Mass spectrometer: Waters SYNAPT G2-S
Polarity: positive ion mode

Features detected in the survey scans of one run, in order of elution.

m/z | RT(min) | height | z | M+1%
214.254 | 9.62 | 2.8e2 | - | -
149.107 | 9.62 | 2.7e2 | - | -
161.019 | 9.62 | 2.6e2 | - | -
161.108 | 9.62 | 2.1e2 | - | -
194.130 | 9.62 | 2.0e2 | - | -
331.209 | 9.68 | 7.5e2 | - | -
111.092 | 9.68 | 6.4e2 | - | -
187.094 | 9.68 | 5.0e2 | - | -
235.130 | 9.68 | 4.9e2 | - | -
259.116 | 9.68 | 4.7e2 | - | -
325.235 | 9.68 | 4.2e2 | - | -
232.897 | 9.68 | 3.8e2 | - | -
178.134 | 9.68 | 3.4e2 | - | -
252.124 | 9.68 | 3.3e2 | - | -
427.302 | 9.68 | 3.0e2 | - | -
165.048 | 9.68 | 2.9e2 | - | -
259.150 | 9.68 | 2.7e2 | - | -
181.108 | 9.68 | 2.3e2 | - | -
412.853 | 9.68 | 1.7e2 | - | -
261.110 | 9.76 | 1.8e3 | - | -
243.120 | 9.76 | 9.6e2 | - | -
317.136 | 9.76 | 5.5e2 | - | -
378.900 | 9.76 | 5.4e2 | - | -
165.103 | 9.76 | 3.0e2 | - | -
289.126 | 9.76 | 2.9e2 | - | -
634.876 | 9.76 | 2.9e2 | - | -
237.110 | 9.76 | 2.8e2 | - | -
293.135 | 9.76 | 2.4e2 | - | -
316.182 | 9.76 | 2.2e2 | - | -
156.082 | 9.76 | 2.0e2 | - | -
362.926 | 9.82 | 1.4e3 | - | -
250.178 | 9.82 | 5.7e2 | - | -
566.887 | 9.82 | 4.7e2 | - | -
149.083 | 9.82 | 4.5e2 | - | -
692.831 | 9.82 | 4.3e2 | - | -
274.170 | 9.82 | 3.7e2 | - | -
207.097 | 9.82 | 3.5e2 | - | -
182.192 | 9.82 | 3.5e2 | - | -
373.219 | 9.82 | 3.2e2 | - | -
556.859 | 9.82 | 3.1e2 | - | -
